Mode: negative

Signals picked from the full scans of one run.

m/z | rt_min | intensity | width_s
183.017 | 6.93 | 1.1e1 | 5
128.934 | 6.93 | 5.1e0 | 3
546.337 | 6.93 | 4.1e0 | 5
102.950 | 6.94 | 3.3e1 | 40
162.931 | 6.94 | 3.0e0 | 3
101.937 | 6.95 | 1.4e1 | 7
118.993 | 6.97 | 1.2e1 | 7
172.864 | 6.98 | 1.4e1 | 2
307.863 | 6.98 | 4.1e0 | 3
117.928 | 6.99 | 1.9e1 | 10
165.911 | 6.99 | 8.9e0 | 2
492.090 | 6.99 | 5.1e0 | 4
144.924 | 6.99 | 1.7e1 | 9
125.932 | 6.99 | 1.4e1 | 6
707.285 | 7.01 | 6.1e0 | 4
173.875 | 7.02 | 1.3e1 | 5
190.930 | 7.03 | 1.6e1 | 4
110.951 | 7.03 | 3.2e0 | 5
183.015 | 7.04 | 1.4e1 | 5
103.926 | 7.04 | 1.4e1 | 5
125.928 | 7.04 | 1.2e1 | 9
112.985 | 7.04 | 7.1e0 | 7
145.930 | 7.04 | 2.4e1 | 8
563.334 | 7.04 | 4.1e0 | 4
677.122 | 7.05 | 1.0e1 | 4
604.333 | 7.05 | 6.1e0 | 5
469.756 | 7.07 | 5.1e0 | 4
545.313 | 7.08 | 1.2e1 | 6
147.896 | 7.08 | 6.1e0 | 4
103.920 | 7.09 | 1.9e1 | 7
134.988 | 7.10 | 2.0e1 | 14
218.872 | 7.10 | 1.5e1 | 5
187.844 | 7.10 | 7.1e0 | 7
117.931 | 7.10 | 2.3e1 | 9
144.921 | 7.12 | 1.5e1 | 9
137.009 | 7.13 | 4.8e1 | 28
100.932 | 7.14 | 2.4e1 | 8
130.885 | 7.14 | 3.0e0 | 6
183.015 | 7.15 | 1.3e1 | 3
114.934 | 7.15 | 1.2e1 | 5
102.946 | 7.15 | 3.4e1 | 5
172.856 | 7.17 | 5.1e0 | 3
162.985 | 7.18 | 1.7e1 | 6
190.882 | 7.18 | 4.1e0 | 5
103.949 | 7.18 | 2.1e0 | 4
112.987 | 7.19 | 1.0e1 | 4
563.335 | 7.19 | 9.1e0 | 4
644.249 | 7.19 | 4.1e0 | 4
146.943 | 7.21 | 1.8e1 | 5
190.927 | 7.21 | 1.2e1 | 6
147.906 | 7.21 | 4.1e0 | 2
272.788 | 7.22 | 6.1e0 | 4
118.992 | 7.23 | 8.1e0 | 6
180.974 | 7.23 | 4.1e0 | 3
125.876 | 7.23 | 4.1e0 | 8
175.878 | 7.24 | 8.1e0 | 5
114.935 | 7.24 | 8.1e0 | 4
145.933 | 7.27 | 2.4e1 | 11
217.861 | 7.27 | 1.0e1 | 7
134.892 | 7.27 | 6.8e0 | 4
125.871 | 7.28 | 7.9e0 | 6
206.975 | 7.30 | 3.2e1 | 6
123.905 | 7.31 | 5.1e0 | 4
137.011 | 7.32 | 3.8e1 | 8
128.926 | 7.32 | 5.1e0 | 4
145.928 | 7.33 | 2.2e1 | 6
242.180 | 7.34 | 4.7e1 | 6
103.922 | 7.34 | 2.0e1 | 10
173.873 | 7.34 | 1.1e1 | 4
218.868 | 7.35 | 1.5e1 | 3
379.789 | 7.35 | 5.1e0 | 5
162.982 | 7.37 | 1.7e1 | 7
709.329 | 7.37 | 6.1e0 | 5
477.088 | 7.37 | 5.1e0 | 6
114.933 | 7.37 | 1.0e1 | 6
206.971 | 7.38 | 3.1e1 | 9
127.939 | 7.38 | 7.1e0 | 4
229.029 | 7.38 | 6.1e0 | 4
100.935 | 7.39 | 3.0e1 | 22
187.851 | 7.39 | 9.1e0 | 4
242.177 | 7.40 | 3.5e1 | 5
172.869 | 7.40 | 7.2e0 | 4
587.332 | 7.40 | 6.1e0 | 3
125.875 | 7.40 | 4.7e0 | 6
171.873 | 7.42 | 7.8e0 | 5
145.931 | 7.42 | 2.3e1 | 5
200.861 | 7.42 | 4.1e0 | 4
146.939 | 7.43 | 2.1e1 | 3
135.905 | 7.44 | 4.1e0 | 4
118.995 | 7.45 | 1.2e1 | 3
677.134 | 7.45 | 8.1e0 | 7
128.931 | 7.45 | 4.1e0 | 6
146.936 | 7.46 | 1.9e1 | 4
218.868 | 7.46 | 1.3e1 | 5
118.934 | 7.46 | 8.1e0 | 9
119.912 | 7.48 | 5.1e0 | 4
242.173 | 7.48 | 2.8e1 | 4
134.990 | 7.49 | 1.6e1 | 6
458.158 | 7.51 | 1.4e1 | 3
112.987 | 7.51 | 1.2e1 | 3
183.017 | 7.51 | 1.1e1 | 6
576.080 | 7.52 | 8.1e0 | 5
126.938 | 7.52 | 6.1e0 | 7
117.931 | 7.53 | 2.6e1 | 14
263.868 | 7.53 | 7.1e0 | 8
114.936 | 7.54 | 9.7e0 | 11
160.909 | 7.54 | 4.1e0 | 4
173.873 | 7.55 | 1.5e1 | 7
708.297 | 7.55 | 7.1e0 | 3
225.898 | 7.59 | 6.1e0 | 4
218.868 | 7.59 | 1.1e1 | 3
217.871 | 7.59 | 9.6e0 | 4
118.932 | 7.59 | 7.1e0 | 4
112.983 | 7.60 | 9.0e0 | 5
100.931 | 7.61 | 2.6e1 | 3
662.096 | 7.61 | 3.0e0 | 3
103.921 | 7.62 | 1.8e1 | 15
227.788 | 7.63 | 3.0e0 | 7
174.877 | 7.64 | 1.5e1 | 6
160.917 | 7.64 | 6.0e0 | 4
102.951 | 7.64 | 2.9e1 | 3
199.853 | 7.64 | 1.0e1 | 3
229.026 | 7.65 | 4.1e0 | 5
626.642 | 7.65 | 3.0e0 | 6
206.978 | 7.66 | 2.6e1 | 5
178.978 | 7.66 | 1.5e1 | 7
262.857 | 7.66 | 1.1e1 | 10
162.896 | 7.66 | 5.1e0 | 3
110.948 | 7.66 | 4.7e0 | 4
165.907 | 7.67 | 5.6e0 | 5
162.984 | 7.69 | 1.9e1 | 9
143.991 | 7.69 | 5.1e0 | 4
144.924 | 7.70 | 2.6e1 | 17
145.931 | 7.70 | 2.0e1 | 11
218.870 | 7.70 | 1.8e1 | 4
262.865 | 7.70 | 9.0e0 | 3
707.324 | 7.70 | 8.1e0 | 3
173.937 | 7.70 | 7.1e0 | 5
134.986 | 7.70 | 1.3e1 | 5
135.903 | 7.71 | 8.3e0 | 7
173.874 | 7.72 | 1.6e1 | 4
125.932 | 7.72 | 1.5e1 | 12
183.018 | 7.73 | 1.3e1 | 9
352.865 | 7.74 | 9.1e0 | 3
469.244 | 7.74 | 6.1e0 | 4
154.942 | 7.74 | 5.2e0 | 5
101.937 | 7.75 | 1.7e1 | 4
143.990 | 7.76 | 5.0e0 | 2
171.927 | 7.77 | 6.1e0 | 6
134.991 | 7.78 | 1.7e1 | 6
112.989 | 7.79 | 1.0e1 | 5
190.871 | 7.79 | 8.2e0 | 4
183.014 | 7.81 | 1.8e1 | 3
118.997 | 7.82 | 1.3e1 | 6
114.932 | 7.82 | 8.1e0 | 5
206.974 | 7.83 | 3.2e1 | 19
146.938 | 7.83 | 2.1e1 | 9
217.865 | 7.83 | 1.2e1 | 4
378.785 | 7.83 | 7.1e0 | 4
517.256 | 7.83 | 5.1e0 | 4
104.930 | 7.84 | 7.1e0 | 4
425.104 | 7.84 | 7.1e0 | 7
174.871 | 7.85 | 1.1e1 | 4
117.928 | 7.86 | 2.2e1 | 4
476.093 | 7.86 | 1.1e1 | 4
517.097 | 7.89 | 1.7e1 | 4
154.942 | 7.89 | 5.1e0 | 4
143.996 | 7.89 | 4.1e0 | 5
218.870 | 7.90 | 1.6e1 | 5
114.938 | 7.92 | 1.4e1 | 8
262.853 | 7.92 | 1.1e1 | 6
187.977 | 7.92 | 7.2e0 | 5
117.931 | 7.93 | 3.2e1 | 5
125.930 | 7.94 | 1.6e1 | 5
134.987 | 7.94 | 1.4e1 | 8
174.872 | 7.96 | 1.5e1 | 3
531.280 | 7.96 | 9.1e0 | 2
112.985 | 7.96 | 6.1e0 | 3
125.928 | 7.97 | 1.4e1 | 3
127.933 | 7.97 | 7.8e0 | 4
518.111 | 7.97 | 9.1e0 | 7
534.098 | 7.99 | 4.2e1 | 6
183.010 | 7.99 | 1.0e1 | 7
199.854 | 7.99 | 7.1e0 | 5
218.874 | 8.00 | 1.4e1 | 6
928.370 | 8.00 | 8.2e0 | 6
142.936 | 8.00 | 5.1e0 | 5
517.108 | 8.01 | 3.2e1 | 10
103.921 | 8.01 | 1.8e1 | 8
118.932 | 8.01 | 1.1e1 | 6
262.864 | 8.02 | 1.4e1 | 4
533.144 | 8.02 | 1.3e1 | 4
557.292 | 8.02 | 6.1e0 | 6
145.931 | 8.03 | 2.1e1 | 20
126.931 | 8.03 | 5.1e0 | 5
206.971 | 8.04 | 3.0e1 | 3
205.910 | 8.04 | 3.0e0 | 4
187.854 | 8.05 | 6.8e0 | 3
677.153 | 8.05 | 5.1e0 | 5
125.932 | 8.06 | 1.6e1 | 8
